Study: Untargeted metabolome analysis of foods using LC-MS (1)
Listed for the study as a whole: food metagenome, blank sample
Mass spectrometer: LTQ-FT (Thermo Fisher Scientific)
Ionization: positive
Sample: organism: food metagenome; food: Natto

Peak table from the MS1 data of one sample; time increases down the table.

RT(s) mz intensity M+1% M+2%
514 262.136 3.3e5 35 -
527 228.457 2.4e5 26 -
536 342.182 2.4e5 33 -
540 206.618 1.7e5 - -
540 683.356 1.6e5 37 -
544 412.229 2.3e5 - -
544 704.352 1.6e5 - -
544 246.150 1.3e5 - -
548 352.681 2.6e5 32 -
569 371.676 1.5e5 - -
575 265.015 5.5e5 29 26
575 192.061 2.7e5 - -
594 967.416 1.5e5 - -
598 843.092 1.9e5 - -
598 964.821 1.8e5 - -
598 962.248 1.6e5 - -
602 234.144 5.3e5 - -
602 261.155 4.3e5 - -
602 315.171 2.1e5 - -
602 204.134 1.5e5 - -
602 1120.622 1.5e5 - -
606 218.150 5.0e5 - -
606 633.270 4.6e5 - -
606 248.160 3.6e5 - -
606 362.203 3.2e5 - -
606 619.254 3.1e5 - -
606 389.214 2.2e5 - -
606 305.180 1.4e5 - -
610 531.288 5.1e5 - -
610 403.228 2.2e5 - -
610 363.188 1.9e5 - -
610 332.192 1.9e5 - -
614 276.156 6.3e5 10 -
614 195.602 3.8e5 - -
614 642.232 2.4e5 - -
614 333.176 1.6e5 - -
614 491.245 1.5e5 - -
617 664.360 5.1e5 - -
617 629.335 3.1e5 32 -
617 399.162 3.0e5 - -
617 623.333 2.7e5 - -
617 607.339 2.0e5 - -
617 650.343 1.7e5 - -
617 612.644 1.7e5 - -
617 560.319 1.3e5 - -
619 779.387 6.5e5 37 15
619 536.303 6.1e5 28 -
619 147.113 4.7e5 - -
619 404.213 4.6e5 - -
619 289.161 4.2e5 - -
619 637.350 3.3e5 28 -
619 540.251 2.3e5 - -
619 504.192 2.2e5 - -
619 752.383 1.6e5 - -
619 562.072 1.4e5 - -
619 597.272 1.4e5 - -
622 665.345 6.5e5 29 -
626 262.150 4.3e5 - -
626 522.287 2.8e5 - -
626 651.333 2.4e5 - -
626 270.120 2.1e5 - -
626 258.156 1.8e5 - -
626 766.391 1.4e5 - -
629 284.135 3.1e5 - -
629 279.202 2.5e5 - -
629 412.192 1.8e5 - -
629 515.303 1.7e5 - -
629 293.218 1.4e5 - -
633 303.177 7.1e5 11 -
633 285.119 1.3e5 - -
637 302.182 3.6e5 - -
637 156.077 2.8e5 - -
637 288.166 1.5e5 - -
640 232.140 1.7e5 - -
640 428.155 1.3e5 - -
644 246.156 4.3e5 - -
644 311.146 2.2e5 - -
648 391.182 1.7e5 - -
652 822.299 4.3e5 29 -
652 813.334 2.8e5 - -
652 304.151 2.6e5 - -
655 867.237 5.8e5 - -
655 194.033 2.3e5 - -
655 231.988 1.8e5 - -
658 873.108 2.4e5 - -
662 736.157 7.5e5 29 -
662 820.117 3.2e5 - -
662 904.078 3.1e5 - -
662 651.282 1.7e5 - -
662 698.200 1.5e5 - -
665 660.246 4.4e5 33 -
665 1209.357 2.7e5 - -
665 1240.335 2.3e5 - -
667 1215.222 7.4e5 46 34
667 1026.371 3.7e5 - -
667 1299.186 3.1e5 50 36
667 617.168 2.9e5 - -
667 1085.254 2.0e5 - -
667 527.158 1.8e5 - -
670 1183.232 4.3e5 49 -
